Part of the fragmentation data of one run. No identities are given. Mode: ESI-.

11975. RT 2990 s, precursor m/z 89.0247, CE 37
89.025	100
72.608	83
83.688	54
55.088	52
50.341	47

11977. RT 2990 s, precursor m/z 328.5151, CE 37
126.905	100

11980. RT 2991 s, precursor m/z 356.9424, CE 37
126.905	100

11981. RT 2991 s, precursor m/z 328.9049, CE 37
126.905	100
98.949	2

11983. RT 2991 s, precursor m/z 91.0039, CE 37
59.087	100
67.980	96
54.903	94
58.905	91
64.920	85
54.938	85
60.054	84
50.905	81
65.045	81
72.971	80

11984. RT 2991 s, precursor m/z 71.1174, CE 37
52.817	100
59.383	94

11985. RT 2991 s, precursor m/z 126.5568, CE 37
126.905	100

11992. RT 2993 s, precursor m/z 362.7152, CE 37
362.716	100
126.905	78
299.040	7
343.390	7

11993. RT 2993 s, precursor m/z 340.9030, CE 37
126.905	100
326.080	6
106.550	5
188.771	5
109.526	5

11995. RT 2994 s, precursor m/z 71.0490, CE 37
65.897	100

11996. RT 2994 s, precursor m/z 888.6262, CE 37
160.984	100
248.829	98
749.930	92
73.018	81

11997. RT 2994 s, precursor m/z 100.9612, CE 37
84.952	100

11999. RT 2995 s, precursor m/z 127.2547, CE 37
126.905	100
127.048	1

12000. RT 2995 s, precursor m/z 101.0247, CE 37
84.951	100

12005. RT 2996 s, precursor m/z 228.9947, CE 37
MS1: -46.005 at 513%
156.353	100
54.858	94
89.842	93
54.539	92
68.148	89

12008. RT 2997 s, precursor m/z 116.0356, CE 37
71.238	100
97.383	23
63.048	22
75.953	21
84.193	21
58.761	19
54.135	18

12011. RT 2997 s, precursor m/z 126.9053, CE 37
126.905	100

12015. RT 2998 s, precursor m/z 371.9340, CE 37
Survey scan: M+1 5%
126.905	100

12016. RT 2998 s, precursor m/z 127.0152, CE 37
126.905	100
127.049	1

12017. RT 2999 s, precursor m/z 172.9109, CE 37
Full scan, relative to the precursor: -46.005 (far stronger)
128.008	100
153.020	95
53.959	87

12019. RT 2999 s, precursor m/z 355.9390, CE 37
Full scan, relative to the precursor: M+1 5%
126.905	100

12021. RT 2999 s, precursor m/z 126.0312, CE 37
109.551	100
74.271	92
87.553	83
60.165	79

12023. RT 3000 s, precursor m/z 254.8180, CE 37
126.905	100
254.818	12

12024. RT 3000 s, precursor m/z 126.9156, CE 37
126.905	100
127.050	1

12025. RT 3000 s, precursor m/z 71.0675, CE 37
59.695	100

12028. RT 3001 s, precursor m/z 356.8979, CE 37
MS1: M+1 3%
126.905	100

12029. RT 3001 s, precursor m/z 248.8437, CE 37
98.949	100
248.844	23
126.905	6
205.764	3

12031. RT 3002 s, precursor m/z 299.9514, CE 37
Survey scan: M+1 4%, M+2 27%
126.905	100
98.949	49
254.819	4
71.007	3

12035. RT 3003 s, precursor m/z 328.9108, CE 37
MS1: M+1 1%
126.905	100

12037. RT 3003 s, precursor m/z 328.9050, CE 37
126.905	100

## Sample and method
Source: Mus musculus
MS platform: Thermo Q Exactive Plus Orbitrap
Preparation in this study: Hepatocytes extracted on dry ice with 80:20 methanol:water, dried, reconstituted in acetonitrile:methanol:water; mixed mode HILICpak VT50 2D column, Q Exactive Plus, negative ESI, full MS 65-975 m/z.
Run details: time: 60 min after glutamine; material: primary hepatocytes; treatment: 5 mM glutamine resupply after glutamine-free medium; genotype: wild type; chromatography: Other; HILICpak VT50 2D column (150 mm x 2.0 mm, 5 µm particle size, Shodex, Japan)
Title: GLS2KO vs WT mouse hepatocytes
Accession: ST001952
